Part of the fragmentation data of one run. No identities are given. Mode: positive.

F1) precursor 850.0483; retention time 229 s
181.0823/7
225.9295/6
227.9218/8
268.9178/11
286.0723/7
317.9557/6
319.9316/9
326.2001/7
353.1851/7
401.9562/7
454.9308/6
480.5875/6
515.0622/7
543.9704/7
547.4105/6
563.9836/9
585.0009/7
606.3755/6
675.9717/17
807.9990/100
809.0101/22
850.0379/28

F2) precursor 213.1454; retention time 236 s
135.0818/13
213.1479/100

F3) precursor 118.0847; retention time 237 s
117.9547/3
118.0498/10
118.0861/100
118.1198/17

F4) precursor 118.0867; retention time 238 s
117.0693/11
117.9594/10
118.0848/100
118.1226/8

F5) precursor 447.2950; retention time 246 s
130.0675/14
136.0026/14
151.0748/7
229.0454/13
259.0070/20
261.0657/10
272.0449/9
278.1960/5
287.1506/12
301.1427/11
311.1758/37
329.2011/10
331.0782/4
426.2263/9
447.2968/100

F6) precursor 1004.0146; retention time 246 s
300.0611/10
359.1779/17
448.9446/8
479.1683/10
510.7866/9
538.3380/7
562.9984/11
599.2809/12
601.0674/8
607.3770/8
620.7335/8
763.0380/6
763.4586/9
917.6333/4
943.9950/100
944.1089/6
945.0084/26
945.9612/9
946.0688/5

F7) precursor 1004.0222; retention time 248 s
233.0405/13
311.1806/13
321.0065/10
330.2161/12
362.0006/14
435.7502/12
486.9256/8
532.9637/7
584.7365/7
606.9689/12
764.8763/11
898.8995/10
943.9946/100
945.0026/30
974.6077/11

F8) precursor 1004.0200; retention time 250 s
82.9459/10
195.0796/8
224.1141/9
258.1578/10
286.0168/7
306.8668/8
317.1314/9
345.8641/9
387.2260/9
433.0535/8
469.1518/8
592.0469/9
643.5212/7
647.2039/8
669.1239/8
820.8605/9
922.0090/7
944.0021/100
944.0651/11
944.2871/8
944.9935/25
945.0429/7

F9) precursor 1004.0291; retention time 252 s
337.0906/10
404.8396/11
516.8447/6
518.7033/6
524.6282/8
565.9755/10
695.1790/8
759.9160/7
790.0729/8
822.8582/6
829.9069/9
943.9853/100
944.9787/23
945.0206/20
945.9894/6

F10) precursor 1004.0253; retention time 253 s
158.0389/7
255.0978/10
369.1190/8
432.8835/8
469.2945/9
537.9424/6
563.0577/10
600.9386/6
602.0082/6
695.1150/8
700.7060/6
707.2911/4
716.5482/13
719.9246/4
828.1567/7
850.9597/5
868.9891/7
876.7092/6
943.9871/100
944.9908/29

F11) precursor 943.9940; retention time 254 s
183.1070/7
337.0629/7
344.9715/8
357.1122/5
371.0904/4
388.0753/10
534.0298/4
556.8885/6
586.3615/6
614.9162/4
645.3861/4
690.3560/4
736.7567/5
769.0915/6
813.3569/4
828.7197/3
880.0500/6
941.4901/4
942.0682/7
943.9928/100

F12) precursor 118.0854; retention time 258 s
118.0266/13
118.0868/100
118.1072/11
118.1465/2

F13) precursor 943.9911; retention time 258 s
129.0871/2
191.0714/11
239.1472/5
281.1380/6
349.1916/9
367.1501/5
388.1642/4
393.2465/7
396.2559/10
546.9022/5
625.0378/7
636.6384/3
646.9868/2
718.1455/4
806.5809/5
943.9937/100

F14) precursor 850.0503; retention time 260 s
238.9652/15
245.9351/17
296.8141/11
328.2007/9
332.9652/13
334.9888/10
373.0017/10
385.9450/10
431.9435/15
432.6990/10
471.9558/15
501.0044/16
523.9467/15
584.9775/11
591.9542/11
627.9838/11
655.9949/11
790.9835/18
808.0049/100
809.0045/18
809.9969/10
850.0496/61

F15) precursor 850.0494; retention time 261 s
107.0485/5
129.0522/5
134.0749/7
238.9483/6
245.9423/13
246.9252/6
251.1238/7
299.8299/10
368.9926/7
388.9868/6
411.9217/6
434.9384/7
451.9612/7
472.9531/7
483.0081/6
543.9703/11
563.9830/9
564.8264/6
656.0030/7
807.9974/100
808.9958/11
809.9896/7

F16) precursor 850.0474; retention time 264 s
244.9205/16
245.0471/10
245.9449/12
247.0079/10
249.9000/21
267.0190/10
283.1711/11
299.9254/13
307.9722/16
318.9136/10
319.9336/11
340.9536/13
360.9459/15
419.9973/11
500.9891/11
543.9700/10
655.9858/18
675.9785/13
676.9791/23
808.0043/100
809.0061/47
850.0547/32

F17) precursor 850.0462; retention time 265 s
157.9936/8
230.9334/7
263.1281/7
282.9644/6
289.9674/12
319.9381/10
371.0593/7
451.9573/12
523.9572/6
543.9736/9
563.9720/6
565.9794/8
602.8173/8
635.9683/9
652.8895/12
675.9739/22
676.9944/11
787.9877/7
791.0068/6
808.0008/100
808.9958/34
850.0516/28

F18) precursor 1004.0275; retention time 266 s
359.2216/10
362.2039/9
445.7606/12
493.7750/4
496.2089/7
502.8836/9
550.1544/7
586.7318/9
678.3684/9
781.1217/5
944.0010/100
944.9935/33
946.0149/7

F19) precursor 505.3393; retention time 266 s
157.0931/12
221.0125/9
267.0552/6
301.1781/5
351.2411/9
365.1334/8
447.2903/4
503.3013/3
505.3360/100

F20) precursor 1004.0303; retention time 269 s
296.0230/7
296.8101/8
391.2026/10
422.7777/7
608.6934/6
611.3293/6
639.3004/11
717.1714/5
772.4550/6
782.2431/14
821.2975/10
838.9172/13
905.1764/4
943.9908/100
945.0133/5
945.9916/9
947.5535/6
948.4447/6
949.4828/10
960.9485/7
969.9172/7
970.6108/6

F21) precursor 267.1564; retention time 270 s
112.0834/9
171.1196/10
207.0837/6
213.1812/12
231.2106/10
251.2366/10
265.1038/14
265.1413/10
267.1539/100

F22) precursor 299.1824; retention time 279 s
85.1024/6
95.0815/8
163.1359/6
181.0793/9
257.2497/36
258.2799/2
261.1432/3
297.1357/6
297.1761/9
299.1850/100

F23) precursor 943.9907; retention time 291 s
337.1062/13
366.1358/11
456.9388/17
468.7714/10
506.1177/6
527.0481/14
557.2257/8
592.0717/14
828.9941/9
935.7670/7
940.9626/5
943.9989/100

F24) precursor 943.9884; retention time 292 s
196.9253/8
253.1084/11
321.9301/9
337.1031/9
346.7717/6
376.9947/8
394.9845/5
403.0291/6
408.1872/4
433.9516/4
548.9570/6
635.9293/9
647.3196/3
735.0172/4
788.8314/6
943.9847/100

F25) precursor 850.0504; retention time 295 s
227.9247/13
245.9415/7
255.1491/9
293.9231/8
313.9409/11
319.9411/8
339.9416/7
359.9464/9
366.1814/11
391.9287/9
431.9724/9
479.9982/8
486.2115/7
543.3240/10
543.9779/11
549.1732/7
675.9891/18
686.0121/8
696.0182/10
808.0043/100
808.9926/16
850.0428/72

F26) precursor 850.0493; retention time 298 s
212.9153/8
227.9252/26
271.9299/7
288.0053/8
318.9179/9
319.9265/8
350.9544/10
369.2032/9
374.8943/10
501.0050/8
507.2447/7
564.9763/11
569.3370/8
583.9892/8
635.9873/23
655.9897/11
676.0069/15
676.9866/11
765.0160/8
808.0135/100
809.0214/9
850.0551/30

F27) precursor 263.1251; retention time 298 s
148.1055/25
201.1180/28
241.9656/5
261.1320/39
263.1253/100

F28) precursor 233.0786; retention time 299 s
231.1819/8
233.0796/100

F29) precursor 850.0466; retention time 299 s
225.0753/12
238.9547/7
245.9412/6
247.9356/10
296.9780/7
319.9464/8
326.9163/7
341.2299/12
359.9440/9
399.0869/7
411.9398/6
464.0114/7
584.1182/7
613.9813/8
635.9708/12
676.0086/10
789.3272/8
807.9998/100
809.0007/27
810.0076/8
846.4852/6
850.0499/53

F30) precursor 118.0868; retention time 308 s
77.0269/15
118.0859/100

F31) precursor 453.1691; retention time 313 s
214.0761/5
225.0997/14
269.2564/5
279.1195/15
334.2016/14
453.1700/100

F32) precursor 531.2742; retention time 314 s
111.0436/6
118.0885/5
119.0861/100
120.0911/11
133.0667/7
145.1079/4
183.1125/4
191.0113/5
263.1311/10
264.1323/8
307.1154/4
397.2148/5
398.2032/8
411.1768/8
416.2104/4
531.2702/26

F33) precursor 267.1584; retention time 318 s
97.0633/70
107.0804/100
137.1295/36
244.0429/71
245.0491/42
249.2203/43
265.1967/52

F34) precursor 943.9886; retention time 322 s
253.1095/7
289.0359/5
293.1241/6
351.1289/12
368.8297/7
531.2795/8
624.0255/6
656.7424/5
657.0375/8
659.7554/6
751.4335/5
902.0037/5
944.0007/100

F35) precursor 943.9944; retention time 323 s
328.1800/9
330.1170/7
337.0941/7
365.2081/8
387.0255/2
423.9976/9
482.7501/10
561.3381/10
627.0345/10
627.0758/4
627.3597/6
809.2388/8
829.9747/8
911.3132/5
943.9861/100

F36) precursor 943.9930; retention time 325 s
140.9066/10
455.1896/6
465.2646/8
611.9897/8
637.1593/6
641.1307/8
658.8796/10
711.0538/8
824.9805/8
885.5103/3
902.1887/4
932.2433/4
943.9908/100

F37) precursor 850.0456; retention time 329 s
236.9496/13
237.9764/18
245.9386/12
272.0332/20
305.2065/13
319.9380/16
416.0981/11
436.9370/13
452.2256/13
500.0105/17
523.9536/16
543.9645/15
544.9683/16
568.5232/12
655.9985/13
675.9789/23
788.0070/11
790.0074/11
801.8478/15
808.0047/100
808.9907/32
850.0372/27

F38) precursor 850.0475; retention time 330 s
175.1407/8
227.9221/8
232.9282/11
300.9207/6
339.9246/7
359.9273/6
411.9354/5
431.9482/7
433.2328/6
451.9297/5
494.9717/7
523.9707/7
543.9564/6
562.9573/5
595.2839/7
666.8068/7
676.0066/9
676.9718/5
808.0002/100
808.9893/7
810.0546/9
850.0449/24

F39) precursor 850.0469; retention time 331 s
83.0217/9
245.9359/5
266.9249/10
319.9203/7
328.9695/7
329.9429/6
348.9931/7
449.9722/7
469.9527/7
534.9893/8
543.9599/8
563.9777/9
599.2200/9
675.9818/10
677.0264/7
707.4012/7
720.3077/6
734.9593/8
787.0478/6
807.9955/100
808.9941/12
850.0500/42

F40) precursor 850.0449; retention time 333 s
173.9901/8
246.9318/8
288.0912/7
309.0470/8
323.2278/9
411.9246/4
417.9300/5
431.9508/15
438.2058/7
451.9444/6
563.9732/6
619.9730/5
655.9832/7
675.9882/11
677.9623/6
695.9897/6
747.1919/5
791.9907/5
807.9153/7
808.0040/100
808.9958/6
809.9766/13

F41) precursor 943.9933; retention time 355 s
364.1660/13
399.0079/5
409.0280/8
439.6630/4
522.3988/4
552.2838/7
603.7880/5
679.2538/6
828.9006/7
832.0442/15
941.4219/5
943.9883/100

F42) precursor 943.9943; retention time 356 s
201.1236/15
273.1062/10
369.1919/11
413.2698/10
428.3969/5
452.2042/9
496.0419/10
559.9237/5
617.0980/6
648.4437/6
742.9842/9
899.0491/15
909.2299/12
943.9876/100

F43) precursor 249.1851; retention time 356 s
193.1199/100
194.1207/67
232.1709/65

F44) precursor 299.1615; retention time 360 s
105.0361/20
111.0490/19
159.0968/7
183.1369/13
190.9653/14
239.2296/7
241.2450/6
257.2501/10
279.2307/10
294.9667/3
299.1635/100

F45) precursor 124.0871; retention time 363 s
123.0806/21
124.0854/100

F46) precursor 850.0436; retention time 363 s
115.9567/14
207.0356/11
246.9262/14
247.9319/14
265.9430/10
269.9398/10
270.9212/9
275.2496/11
275.9211/12
299.9234/11
320.9211/9
324.9170/10
346.9300/9
432.9335/11
454.8683/10
462.0386/14
563.9704/18
675.9899/26
807.9976/100
808.9971/15
826.1548/10
850.0333/39

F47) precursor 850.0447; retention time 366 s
175.9952/7
221.9566/7
225.9322/6
234.8334/7
248.9067/7
259.0023/8
292.9161/5
319.9254/10
325.2061/5
341.2037/5
401.1167/5
403.2399/6
411.9409/7
455.0042/6
543.9626/12
675.9831/7
676.9881/4
688.1331/4
739.9915/6
808.0034/100
809.0233/8
850.0493/33

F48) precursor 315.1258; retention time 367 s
149.0564/100
150.0594/13
241.1919/5
245.2180/23
258.0847/28
299.2783/14
313.1626/13
313.1960/13

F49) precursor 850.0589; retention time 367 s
111.0796/14
228.9174/8
246.9185/10
299.9315/17
305.0099/9
337.0975/5
340.9183/10
344.9229/10
397.2888/10
411.9294/7
530.6801/6
537.2692/7
583.9688/5
655.9896/5
675.9859/16
693.9884/8
711.0643/6
713.3058/11
755.7122/6
808.0063/100
808.9917/10
809.9825/6

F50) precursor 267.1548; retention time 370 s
137.0600/8
249.1512/16
265.3046/12
267.1559/100

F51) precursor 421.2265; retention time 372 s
123.0815/8
139.0734/6
171.1340/6
223.1025/10
265.9259/8
293.0327/8
293.1046/6
301.1696/6
322.1395/8
337.1039/7
337.1636/8
339.1738/8
340.2223/5
342.9353/9
354.9920/9
355.8935/7
365.1320/11
391.1445/2
419.1905/19
421.2293/100

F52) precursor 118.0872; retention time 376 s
92.0514/13
118.0841/100

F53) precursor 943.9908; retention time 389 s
334.1902/8
337.1111/5
340.1395/10
342.9155/11
825.5501/5
882.5817/11
891.1811/5
902.7531/5
907.4556/8
943.9933/100

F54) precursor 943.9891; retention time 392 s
269.1401/17
325.2283/10
424.8434/13
446.9539/8
616.0037/6
631.1957/5
768.1201/6
818.8112/7
856.9585/4
872.0361/7
905.0900/12
943.9881/100

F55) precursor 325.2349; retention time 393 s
163.1104/20
163.1484/15
171.1445/22
181.1179/17
211.0958/18
237.1015/22
283.2561/15
289.1843/13
290.2207/13
323.2523/13
325.2336/100

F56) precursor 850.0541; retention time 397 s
228.9167/18
233.0779/18
235.1057/9
245.9788/10
248.9180/12
260.9597/7
269.9046/11
348.9576/12
411.9369/11
433.0938/10
471.9586/6
492.9383/12
561.9576/7
563.9777/11
587.1570/8
651.3115/7
655.9733/8
675.9926/16
696.0165/6
746.4744/7
808.0013/100
808.9979/15

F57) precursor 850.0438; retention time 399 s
197.0741/11
319.9323/18
360.9639/13
371.2077/11
379.0075/11
418.2452/14
431.9483/20
456.2747/10
523.9619/8
543.9596/18
583.9653/11
585.9750/9
595.4043/8
635.9731/13
675.9761/9
676.3480/14
676.9687/16
694.0010/12
807.9982/100
808.9853/10
809.0384/9
850.0433/32

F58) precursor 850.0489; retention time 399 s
312.2466/9
318.9282/19
327.1345/10
337.9387/9
338.1110/8
348.9758/12
357.9577/9
392.9366/9
431.9622/32
451.9533/15
469.1920/9
472.9745/8
533.1409/12
534.8454/9
535.1903/12
544.9582/10
591.2770/11
675.9931/27
681.0445/9
808.0079/100
809.0253/25
850.0497/64

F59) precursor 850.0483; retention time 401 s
160.9808/9
175.9942/11
226.9985/11
227.9378/6
228.9172/12
243.9372/7
317.0743/14
320.9207/13
329.1375/6
337.1627/7
368.9800/6
429.9443/10
449.2605/8
500.9900/8
563.9510/11
567.9648/6
675.9794/15
753.4561/8
808.0004/100
808.9977/19
809.9918/6
850.0458/40

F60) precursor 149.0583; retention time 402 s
105.0319/26
149.0609/100

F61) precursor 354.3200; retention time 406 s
113.0755/63
247.1748/34
271.2368/35
273.9550/17
279.1548/45
309.1613/24
310.2954/19
315.2017/33
331.3076/52
332.3036/100
339.2410/23
349.8564/37
352.1823/61
354.3163/94

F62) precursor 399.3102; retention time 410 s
160.0123/12
212.0926/8
226.1272/8
299.1578/8
339.1156/6
340.2541/3
341.1675/8
364.1348/9
376.2544/8
379.3089/10
397.1884/11
397.7189/5
399.3069/100

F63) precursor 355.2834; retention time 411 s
133.0874/55
213.1156/30
283.1092/32
313.2908/53
314.3029/39
330.3133/47
331.3065/100
353.1513/46
353.2729/26

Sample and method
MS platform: maXis
Study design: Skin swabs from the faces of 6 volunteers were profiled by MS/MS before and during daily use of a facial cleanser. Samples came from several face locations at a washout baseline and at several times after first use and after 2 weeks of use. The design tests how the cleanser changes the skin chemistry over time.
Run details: run type: blank
Title: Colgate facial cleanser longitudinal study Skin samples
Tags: Facial cleanser, skin, temporal
Repository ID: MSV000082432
